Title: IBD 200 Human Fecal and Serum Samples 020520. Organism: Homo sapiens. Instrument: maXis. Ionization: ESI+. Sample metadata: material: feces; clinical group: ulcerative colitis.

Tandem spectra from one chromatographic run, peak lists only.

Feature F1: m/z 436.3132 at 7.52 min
20-100%: m/z 136.039 154.050 418.296
5-20%: m/z 79.054 81.068 83.085 85.102 95.085 97.101 108.045 111.116 135.117 137.042 147.115 152.036 180.029 204.064 218.082 232.097 236.093 246.112 278.137 292.148 334.201 348.222 400.286 401.290 419.298

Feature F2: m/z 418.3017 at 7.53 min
20-100%: m/z 136.039 137.059 154.050
5-20%: m/z 69.070 79.054 81.069 95.085 97.099 108.046 109.101 110.060 134.023 135.116 148.077 149.132 152.034 153.040 175.038 180.029 204.065 218.083 232.094 236.094 246.114 250.110 260.136 400.290 418.306

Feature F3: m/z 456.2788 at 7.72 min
20-100%: m/z 438.261 456.272
5-20%: m/z 128.953 343.221 439.262 440.272
0-5%: m/z 82.944 355.216

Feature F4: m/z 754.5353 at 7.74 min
20-100%: m/z 456.273 457.273
5-20%: m/z 343.221 458.278
0-5%: m/z 80.946 123.038 226.956 265.135 321.235 455.165

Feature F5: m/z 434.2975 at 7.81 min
20-100%: m/z 136.039 151.074
5-20%: m/z 67.054 74.069 79.053 83.086 95.086 107.086 109.045 109.102 110.103 123.117 137.059 141.127 152.078 154.049 203.106 217.119

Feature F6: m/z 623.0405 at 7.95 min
20-100%: m/z 477.990 540.006 623.033
5-20%: m/z 125.991 331.953 351.963 393.975 413.975 415.972 455.986 457.987 475.995 541.008 558.012
0-5%: m/z 80.949 269.936 291.941 333.954 416.959 602.030

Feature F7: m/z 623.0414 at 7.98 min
20-100%: m/z 477.990 540.005 558.017
5-20%: m/z 289.942 331.954 351.959 393.973 413.975 415.975 455.988 475.992 541.009
0-5%: m/z 333.947 353.955 478.980

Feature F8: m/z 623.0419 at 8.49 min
20-100%: m/z 455.989 477.987 540.006 558.016 623.033
5-20%: m/z 269.934 331.953 351.959 393.977 413.975 415.972 457.984 475.994 541.010
0-5%: m/z 353.954 373.964

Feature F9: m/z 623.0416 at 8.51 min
20-100%: m/z 475.994 477.988 540.007 558.015 623.033
5-20%: m/z 289.938 331.951 351.959 393.967 413.977 415.971 455.990 457.985 541.007
0-5%: m/z 290.932 559.019

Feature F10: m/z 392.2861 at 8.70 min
20-100%: m/z 108.046 136.039 392.281
5-20%: m/z 95.086 109.047 109.103 110.059 123.079 135.117 137.044 154.061 374.257
0-5%: m/z 164.913 276.154

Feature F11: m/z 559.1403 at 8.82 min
20-100%: m/z 109.107 174.952 195.095 226.949 336.219 459.345

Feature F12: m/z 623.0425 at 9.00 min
20-100%: m/z 477.989 540.006 558.020
5-20%: m/z 331.953 351.958 393.973 413.973 415.979 455.991 457.984 475.996 541.010
0-5%: m/z 269.938 290.926 373.966 475.952 559.016

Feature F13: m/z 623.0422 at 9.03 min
20-100%: m/z 477.991 540.007 558.017 623.033
5-20%: m/z 331.954 393.972 413.980 415.976 455.988 475.995 541.009
0-5%: m/z 351.957 371.967 395.965 457.984

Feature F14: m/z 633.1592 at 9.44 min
20-100%: m/z 633.150
5-20%: m/z 123.042 158.964 226.951
0-5%: m/z 90.977 97.065 184.888 193.082 209.078 242.846 243.848 293.135 301.057 503.409

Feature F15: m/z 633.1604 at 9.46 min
20-100%: m/z 633.152
0-5%: m/z 75.044 123.042 140.074 156.147 181.086 237.110 249.109 255.119 271.115 275.160 309.165 383.206 405.356 549.272

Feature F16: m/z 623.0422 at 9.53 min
20-100%: m/z 415.972 475.994 477.989 540.005 558.011
5-20%: m/z 289.943 331.957 333.949 351.960 371.973 393.971 413.980 455.987 457.990 541.011 559.016
0-5%: m/z 216.925 329.962 373.962 602.034

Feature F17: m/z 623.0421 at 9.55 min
20-100%: m/z 477.989 540.005 558.017 623.034
5-20%: m/z 123.041 209.077 269.938 331.951 351.960 353.955 393.970 395.963 413.978 415.978 455.987 457.983 475.995 478.989 541.011 559.020
0-5%: m/z 137.056 267.935 291.940 333.949 620.439

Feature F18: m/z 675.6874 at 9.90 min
20-100%: m/z 321.315 338.341 339.345
5-20%: m/z 83.086 97.102 109.101 111.118 121.102 135.117 163.150 303.304 322.318
0-5%: m/z 123.117 125.095 128.107 149.132 170.153 340.348

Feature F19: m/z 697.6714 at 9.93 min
20-100%: m/z 360.322 361.327
5-20%: m/z 123.041 137.055 197.076 216.923 219.101 226.953 253.102 337.202 362.332
0-5%: m/z 165.086 193.078 200.947 237.108 295.153 311.152 325.132 350.197 361.180 362.922

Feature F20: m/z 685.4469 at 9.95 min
20-100%: m/z 123.042 685.440
5-20%: m/z 103.015 137.058 179.067 181.087 184.892 193.084 195.065 195.098 197.077 210.080 216.921 218.919 221.116 226.951 235.129 237.108 242.850 252.131 283.121 295.152 370.187 379.194 399.196 410.850 683.585 683.625

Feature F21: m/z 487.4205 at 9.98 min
20-100%: m/z 90.976 158.965 179.066 184.888 197.078 209.076 216.921 219.102 226.962 244.845 251.126 282.967 295.160 419.261 485.258 485.358 485.396

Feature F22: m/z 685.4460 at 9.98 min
20-100%: m/z 123.041 685.437
5-20%: m/z 107.967 123.086 153.090 158.959 179.105 193.083 195.099 209.079 216.922 218.919 223.096 226.951 227.958 242.850 251.124 267.116 279.149 311.146 324.188 342.867 347.140 352.802 411.184 497.235 627.528 683.349

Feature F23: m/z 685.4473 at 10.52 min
20-100%: m/z 82.947 90.976 123.040 151.072 181.083 193.085 197.081 200.953 208.890 216.923 218.921 226.951 231.061 235.126 237.109 239.088 253.103 271.109 323.146 369.192 384.206 511.264 683.351 683.565 683.627

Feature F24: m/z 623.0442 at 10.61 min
20-100%: m/z 158.963 216.922 226.951 477.987 540.005 558.010
5-20%: m/z 82.946 90.976 163.002 200.950 207.097 209.076 235.133 237.104 251.125 265.102 271.110 283.121 295.152 309.163 363.172 393.969 413.976 455.986 476.001 541.018 620.440 621.354

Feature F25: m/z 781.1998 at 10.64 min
20-100%: m/z 123.041 158.963 179.068 200.951 206.898 209.078 216.924 217.045 226.950 237.108 251.120 252.124 253.106 267.110 277.102 279.124 311.143 336.920 342.879 352.897 388.848 391.210 410.860 425.215 451.202 514.824

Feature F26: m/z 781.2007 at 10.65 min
20-100%: m/z 781.191
5-20%: m/z 200.953 209.081 216.923 218.920 226.952 237.113 275.127 351.173
0-5%: m/z 103.013 123.040 153.048 181.086 193.085 206.893 207.131 235.123 271.112 293.133 311.151 327.148 342.865 347.181 352.897 362.937 466.207 703.388 777.547

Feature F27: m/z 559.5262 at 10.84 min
20-100%: m/z 80.949 90.976 158.963 216.921 226.951 247.099 557.495
5-20%: m/z 123.042 137.057 191.068 200.949 218.918 237.109 251.124 253.101 295.106 297.131 307.140 311.149 319.203 427.230 485.338 502.434 557.375

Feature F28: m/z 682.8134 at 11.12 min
20-100%: m/z 83.061 90.977 103.011 123.040 158.967 177.089 181.084 216.923 226.949 235.132 237.107 251.126 284.911 294.940 295.152 297.167 311.145 323.145 335.188 342.866 352.891 381.190 410.860 412.860 420.886 488.869 679.344 681.312

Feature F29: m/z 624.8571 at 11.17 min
20-100%: m/z 622.030
5-20%: m/z 216.921 226.950 540.007 623.033
0-5%: m/z 123.040 477.992

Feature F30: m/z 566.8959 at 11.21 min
20-100%: m/z 90.977 158.964 226.953 282.281
5-20%: m/z 80.950 123.040 140.049 159.965 163.073 164.081 177.091 179.069 181.082 195.061 205.117 235.131 249.197 251.092 251.129 265.100 271.052 293.127 309.150 310.314 311.294 321.168 323.151 564.626

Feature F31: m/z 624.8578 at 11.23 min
20-100%: m/z 622.029 623.032
5-20%: m/z 216.923 226.951

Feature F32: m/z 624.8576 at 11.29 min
20-100%: m/z 622.029
5-20%: m/z 123.041 216.923 226.951 540.008 623.036
0-5%: m/z 137.057

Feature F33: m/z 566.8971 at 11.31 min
20-100%: m/z 226.951
5-20%: m/z 158.962 193.083 195.098 200.951 253.105 294.937 362.924 565.328
0-5%: m/z 163.077 216.923 265.143 281.138 283.114 564.332

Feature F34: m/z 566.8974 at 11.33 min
20-100%: m/z 226.951 362.927
5-20%: m/z 158.964 216.921 221.111 227.956 237.109 267.120 281.301 295.151 565.251 565.307
0-5%: m/z 83.060 123.043 210.080 223.090 294.943 299.300 307.146

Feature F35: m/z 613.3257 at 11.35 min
20-100%: m/z 80.948 90.976 123.042 132.988 137.056 158.963 179.066 181.083 193.083 195.099 200.951 206.893 209.077 216.923 223.096 226.951 237.110 610.341 611.337
5-20%: m/z 83.061 121.064 197.079 218.916 235.129 253.108 279.122 295.149 323.148

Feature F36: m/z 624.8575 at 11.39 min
20-100%: m/z 622.030
5-20%: m/z 216.922 226.952 540.006 623.034
0-5%: m/z 158.963 200.951 477.990

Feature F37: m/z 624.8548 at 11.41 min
20-100%: m/z 622.030
5-20%: m/z 158.965 216.923 226.951 540.009 623.036

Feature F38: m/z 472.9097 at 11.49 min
20-100%: m/z 123.041 200.953 471.331
5-20%: m/z 132.985 137.059 181.082 208.891 209.078 216.923 239.087 283.118 283.151 285.130 309.126 403.179 407.200 471.222

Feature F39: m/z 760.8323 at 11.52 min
20-100%: m/z 216.925 226.952 352.899
5-20%: m/z 90.975 123.041 132.984 158.966 181.085 193.085 195.098 200.954 218.920 219.138 221.118 239.128 284.906 294.936 295.152 307.146 311.145 323.140 326.908 349.161 354.896 362.924 420.885 757.670 758.667

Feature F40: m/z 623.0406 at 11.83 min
20-100%: m/z 90.976 158.963 216.924 226.951 237.111 475.995 477.988 540.007 558.019
5-20%: m/z 80.947 148.936 181.086 207.103 211.095 221.080 239.087 271.110 294.938 323.157 331.960 352.896 362.924 413.975 455.991 478.984 541.010 621.308 621.416

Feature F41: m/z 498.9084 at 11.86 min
20-100%: m/z 158.963 226.951
5-20%: m/z 83.060 90.977 121.063 123.041 137.058 195.098 223.096 237.109 253.107 267.119 497.245 497.284
0-5%: m/z 309.141 496.217 496.252

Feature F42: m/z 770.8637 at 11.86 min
20-100%: m/z 226.950 362.929
5-20%: m/z 90.976 137.058 158.964 200.950 216.925 218.919 249.110 267.128 294.942 295.145 332.837 339.175 349.164 361.281 401.326 430.911 479.226 498.898 767.643 767.693
0-5%: m/z 175.954 193.087 237.106 369.173

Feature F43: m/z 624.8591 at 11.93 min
20-100%: m/z 622.029
5-20%: m/z 158.963 216.922 226.951 540.005 623.031
0-5%: m/z 558.014

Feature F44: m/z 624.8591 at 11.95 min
20-100%: m/z 622.029
5-20%: m/z 158.962 216.921 226.951 540.006 623.033

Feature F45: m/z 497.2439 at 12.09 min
20-100%: m/z 90.976 123.042 158.964 226.953
5-20%: m/z 83.062 111.005 121.065 124.046 137.057 147.003 156.985 179.067 193.089 195.100 197.073 209.077 221.117 223.097 237.108 251.093 251.126 253.139 263.124 295.164 307.148 318.794 381.184 495.278

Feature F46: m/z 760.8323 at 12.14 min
20-100%: m/z 216.923 226.951 420.879
5-20%: m/z 90.976 123.042 158.963 195.104 197.074 200.947 218.917 227.957 243.947 279.114 293.133 294.938 297.128 352.895 354.896 362.926 367.159 395.162 417.229 422.886 430.921 556.848 757.379 757.616 757.673

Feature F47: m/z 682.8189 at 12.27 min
20-100%: m/z 216.923 226.949
5-20%: m/z 90.975 137.055 175.034 181.079 193.083 200.956 206.889 218.921 221.113 237.111 309.133 309.167 323.147 352.894 378.266 407.207 409.221 410.850 420.884

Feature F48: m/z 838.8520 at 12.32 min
20-100%: m/z 226.952 362.927 430.913
5-20%: m/z 132.987 158.963 200.954 209.078 216.926 218.917 231.060 237.112 238.116 252.136 253.112 264.850 267.124 276.874 294.942 344.863 350.229 353.168 399.203 431.913 437.207 498.903 721.613
0-5%: m/z 327.135 342.864

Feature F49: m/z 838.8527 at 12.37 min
20-100%: m/z 226.951 362.927 430.917
5-20%: m/z 103.012 158.964 200.952 216.924 232.909 237.113 294.940 295.154 307.192 336.928 341.021 367.171 367.207 379.179 379.916 400.829 421.225 440.839 498.904 503.019 566.883

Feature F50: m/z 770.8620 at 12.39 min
20-100%: m/z 123.043 226.950 362.926
5-20%: m/z 90.976 147.004 158.963 179.066 180.958 200.955 216.924 218.919 233.151 237.078 237.113 294.942 295.115 371.192 381.193 409.202 430.912 432.738 452.207 475.399 566.908

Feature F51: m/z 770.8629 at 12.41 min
20-100%: m/z 226.952 362.923
5-20%: m/z 103.012 104.992 123.041 165.052 179.070 181.081 200.951 209.076 216.922 223.089 227.953 253.146 294.935 430.913 767.721 768.641
0-5%: m/z 137.056 256.961 273.158 283.114 409.222 437.184 498.889 502.946
